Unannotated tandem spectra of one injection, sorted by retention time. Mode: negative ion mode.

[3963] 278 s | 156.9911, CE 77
{"ions": [[45.9667, 10], [59.0139, 100], [100.9703, 9], [112.9233, 12]]}

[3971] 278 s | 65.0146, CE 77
{"ions": [[57.5754, 5], [65.0147, 100]]}

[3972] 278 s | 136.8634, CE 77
{"ions": [[64.0045, 5], [69.8898, 5], [136.8631, 100]]}

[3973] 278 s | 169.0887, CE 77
{"ions": [[72.0095, 42], [152.0622, 100], [163.1496, 34], [169.0889, 63]]}

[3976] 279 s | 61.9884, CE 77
{"ions": [[45.9935, 7], [61.9885, 100]]}

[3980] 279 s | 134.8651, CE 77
{"ions": [[45.6004, 2], [105.4939, 2], [134.8656, 100]]}

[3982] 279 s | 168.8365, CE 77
{"ions": [[72.0085, 42], [97.0543, 38], [152.0621, 53], [168.8366, 100]]}

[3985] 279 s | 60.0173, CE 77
{"ions": [[60.0173, 100]]}

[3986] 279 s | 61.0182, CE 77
{"ions": [[61.0182, 100]]}

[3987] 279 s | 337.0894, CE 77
{"ions": [[61.9884, 100], [66.9224, 43], [83.7030, 42], [158.5675, 45], [181.9828, 49], [214.6475, 44]]}

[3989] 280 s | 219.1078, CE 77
{"ions": [[49.7217, 10], [56.1144, 10], [59.0139, 11], [76.1181, 10], [107.6341, 9], [137.1048, 100], [146.7530, 10], [150.3736, 11]]}

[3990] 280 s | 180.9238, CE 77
{"ions": [[42.1729, 16], [48.3172, 16], [58.1689, 17], [83.0251, 100]]}

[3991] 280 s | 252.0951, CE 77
{"ions": [[56.9853, 15], [129.9727, 16], [153.0657, 33], [155.9656, 17], [170.0918, 100]]}

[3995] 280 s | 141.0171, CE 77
{"ions": [[59.0140, 100]]}

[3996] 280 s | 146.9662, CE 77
{"ions": [[61.9885, 100]]}

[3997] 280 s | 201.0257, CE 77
{"ions": [[52.3722, 4], [54.4577, 5], [56.7402, 4], [59.0139, 100], [127.5440, 4], [201.0253, 4]]}

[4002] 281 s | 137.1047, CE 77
{"ions": [[88.0806, 1], [90.0960, 1], [137.1048, 100]]}

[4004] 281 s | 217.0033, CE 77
{"ions": [[59.0140, 100], [126.9804, 5], [143.1265, 5], [174.9917, 40]]}

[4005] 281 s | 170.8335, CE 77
{"ions": [[119.0748, 25], [154.0685, 32], [170.8340, 100]]}

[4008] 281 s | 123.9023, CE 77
{"ions": [[59.6994, 9], [68.2621, 8], [74.0500, 8], [123.9024, 100]]}

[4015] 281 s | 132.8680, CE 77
{"ions": [[42.2752, 1], [45.2278, 1], [47.8585, 2], [91.0711, 2], [132.8681, 100]]}

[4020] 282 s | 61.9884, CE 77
{"ions": [[45.9935, 6], [61.9885, 100]]}

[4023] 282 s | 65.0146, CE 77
{"ions": [[40.6295, 4], [65.0147, 100]]}

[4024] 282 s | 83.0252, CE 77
{"ions": [[41.0146, 42], [83.0254, 100]]}

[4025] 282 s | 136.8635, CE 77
{"ions": [[42.0149, 5], [46.0016, 8], [136.8631, 100]]}

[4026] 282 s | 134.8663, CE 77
{"ions": [[59.0493, 2], [99.9260, 3], [134.8657, 100]]}

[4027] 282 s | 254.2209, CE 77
{"ions": [[59.7560, 17], [72.1602, 19], [91.4762, 18], [97.4363, 16], [99.7494, 15], [152.9966, 18], [155.2786, 15], [181.5438, 17], [226.9778, 18], [254.2219, 100]]}

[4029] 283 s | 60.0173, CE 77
{"ions": [[59.0140, 1], [60.0173, 100]]}

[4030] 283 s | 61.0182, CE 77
{"ions": [[61.0182, 100]]}

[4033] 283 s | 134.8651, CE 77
{"ions": [[56.0717, 2], [132.8428, 2], [134.8656, 100]]}

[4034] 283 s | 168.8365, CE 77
{"ions": [[49.9837, 30], [134.0610, 27], [152.0624, 60], [168.8361, 100]]}

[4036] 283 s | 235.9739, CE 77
{"ions": [[59.0140, 100], [192.1166, 18], [203.2261, 21]]}

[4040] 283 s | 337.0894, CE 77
{"ions": [[56.1015, 100], [61.9888, 100], [91.4186, 89], [107.6436, 88], [129.5908, 93], [161.6596, 88]]}

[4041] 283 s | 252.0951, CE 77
{"ions": [[72.0094, 15], [153.0661, 47], [170.0918, 100], [184.1832, 13]]}

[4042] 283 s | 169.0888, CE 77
{"ions": [[44.1925, 64], [46.5766, 52], [110.4698, 62], [152.0619, 100], [159.3578, 59], [160.7850, 69], [169.0885, 95]]}

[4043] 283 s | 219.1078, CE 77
{"ions": [[53.3398, 11], [137.1049, 100]]}

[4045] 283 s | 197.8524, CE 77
{"ions": [[51.0582, 12], [61.9885, 100], [114.0730, 12], [134.9003, 14]]}

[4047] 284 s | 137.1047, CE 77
{"ions": [[46.0016, 1], [90.0958, 1], [137.1048, 100]]}

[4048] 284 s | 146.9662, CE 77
{"ions": [[45.9935, 5], [61.9884, 100]]}

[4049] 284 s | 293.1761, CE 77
{"ions": [[71.0140, 7], [192.1158, 7], [220.1469, 41], [221.1549, 100], [236.1056, 66]]}

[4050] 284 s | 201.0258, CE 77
{"ions": [[59.0139, 100], [201.0251, 6]]}

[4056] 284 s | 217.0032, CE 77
{"ions": [[59.0139, 100], [69.9958, 5], [118.0381, 5], [174.9925, 25], [217.0054, 6]]}

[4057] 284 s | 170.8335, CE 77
{"ions": [[58.4876, 21], [70.6807, 21], [85.6267, 21], [154.0692, 60], [170.8333, 100]]}

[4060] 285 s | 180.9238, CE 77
{"ions": [[56.0711, 18], [56.9873, 16], [83.0252, 100], [119.0007, 18], [180.9240, 16]]}

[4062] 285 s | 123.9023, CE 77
{"ions": [[46.5301, 6], [50.5064, 7], [51.5575, 6], [52.6037, 6], [61.1489, 7], [67.2458, 7], [123.9023, 100]]}

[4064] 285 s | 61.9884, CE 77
{"ions": [[45.9935, 6], [61.9885, 100]]}

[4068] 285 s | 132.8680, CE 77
{"ions": [[41.9256, 2], [58.9078, 2], [67.9520, 1], [132.8681, 100]]}

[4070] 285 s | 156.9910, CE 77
{"ions": [[52.8298, 9], [59.0139, 100], [69.1498, 8]]}

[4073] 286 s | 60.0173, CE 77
{"ions": [[60.0173, 100]]}

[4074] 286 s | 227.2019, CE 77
{"ions": [[183.1139, 14], [227.2018, 100]]}

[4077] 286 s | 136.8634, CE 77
{"ions": [[126.9169, 4], [136.8630, 100]]}

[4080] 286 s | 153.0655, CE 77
{"ions": [[43.7428, 92], [52.8800, 78], [63.1324, 96], [94.7853, 84], [95.0510, 86], [111.0173, 88], [123.2560, 97], [148.4894, 100]]}

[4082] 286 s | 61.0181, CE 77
{"ions": [[61.0181, 100]]}

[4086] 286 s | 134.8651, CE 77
{"ions": [[40.2007, 2], [40.5660, 1], [99.9263, 2], [134.8656, 100]]}

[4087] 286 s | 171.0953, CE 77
{"ions": [[73.0128, 45], [106.9288, 27], [151.9044, 29], [154.0693, 100], [171.0952, 42]]}

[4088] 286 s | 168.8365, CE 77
{"ions": [[72.0090, 45], [78.0171, 26], [110.1062, 28], [152.0629, 100], [168.8364, 56]]}

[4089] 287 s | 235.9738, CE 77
{"ions": [[59.0138, 100], [118.8374, 12], [139.9417, 15]]}

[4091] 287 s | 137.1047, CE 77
{"ions": [[90.0957, 1], [119.0809, 1], [137.1048, 100]]}

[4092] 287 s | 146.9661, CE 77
{"ions": [[45.9935, 5], [61.9885, 100]]}

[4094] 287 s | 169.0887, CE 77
{"ions": [[72.0092, 62], [152.0625, 100], [169.0890, 39]]}

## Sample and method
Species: Escherichia coli
Mass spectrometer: Thermo Orbitrap Exploris 240
Preparation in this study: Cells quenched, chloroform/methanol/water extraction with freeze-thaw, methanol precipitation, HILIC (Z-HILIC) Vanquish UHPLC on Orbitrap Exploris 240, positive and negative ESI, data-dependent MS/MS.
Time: 2 h
Material: bacterial cell pellet
Strain: clinical isolate
Dose: 4x MIC
Study: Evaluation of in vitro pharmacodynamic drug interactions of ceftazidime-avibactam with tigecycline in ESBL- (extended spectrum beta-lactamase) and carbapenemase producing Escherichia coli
